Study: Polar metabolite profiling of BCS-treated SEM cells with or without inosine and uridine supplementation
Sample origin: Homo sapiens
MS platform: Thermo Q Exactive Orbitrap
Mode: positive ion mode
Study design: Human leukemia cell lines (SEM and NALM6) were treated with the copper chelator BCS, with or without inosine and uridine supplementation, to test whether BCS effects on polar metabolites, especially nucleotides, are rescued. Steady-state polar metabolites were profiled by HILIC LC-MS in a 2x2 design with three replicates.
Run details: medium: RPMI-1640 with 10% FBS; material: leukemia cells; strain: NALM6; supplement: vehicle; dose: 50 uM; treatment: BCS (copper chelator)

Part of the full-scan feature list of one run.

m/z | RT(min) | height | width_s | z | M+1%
324.092 | 9.35 | 8.1e5 | 15 | - | -
239.066 | 9.35 | 7.8e5 | 13 | - | -
206.066 | 9.35 | 5.7e5 | 25 | - | -
249.108 | 9.35 | 5.5e5 | 6 | - | -
428.083 | 9.35 | 5.1e5 | 20 | - | -
122.081 | 9.35 | 5.0e5 | 188 | - | -
260.076 | 9.35 | 4.8e5 | 21 | - | -
303.082 | 9.35 | 4.0e5 | 9 | - | -
276.071 | 9.35 | 3.7e5 | 27 | - | -
304.066 | 9.35 | 3.1e5 | 25 | - | -
384.076 | 9.35 | 3.1e5 | 8 | - | -
402.087 | 9.35 | 3.0e5 | 16 | - | -
407.042 | 9.35 | 2.5e5 | 20 | - | -
365.081 | 9.35 | 2.5e5 | 9 | - | -
306.082 | 9.35 | 2.4e5 | 22 | - | -
196.060 | 9.35 | 2.3e5 | 42 | - | -
214.071 | 9.35 | 2.3e5 | 22 | - | -
490.140 | 9.35 | 2.1e5 | 18 | - | -
242.066 | 9.35 | 2.1e5 | 34 | - | -
698.103 | 9.35 | 1.5e5 | 9 | - | -
444.134 | 9.35 | 1.5e5 | 46 | - | -
118.050 | 9.35 | 1.5e5 | 16 | - | -
335.097 | 9.35 | 1.3e5 | 41 | - | -
367.098 | 9.35 | 1.3e5 | 76 | - | -
141.066 | 9.35 | 1.3e5 | 44 | - | -
813.682 | 9.35 | 1.2e5 | 88 | - | -
400.305 | 9.35 | 1.0e5 | 7 | - | -
228.071 | 9.37 | 8.3e5 | 14 | - | -
307.065 | 9.37 | 5.4e5 | 38 | - | -
215.016 | 9.37 | 5.4e5 | 18 | - | -
263.076 | 9.37 | 4.6e5 | 36 | - | -
157.013 | 9.37 | 3.1e5 | 18 | - | -
175.024 | 9.37 | 2.9e5 | 12 | - | -
164.008 | 9.37 | 2.8e5 | 21 | - | -
472.129 | 9.37 | 2.4e5 | 37 | - | -
292.113 | 9.37 | 2.4e5 | 20 | - | -
234.061 | 9.37 | 2.3e5 | 43 | - | -
433.039 | 9.37 | 2.2e5 | 21 | - | -
125.076 | 9.37 | 1.6e5 | 54 | - | -
193.034 | 9.37 | 1.5e5 | 10 | - | -
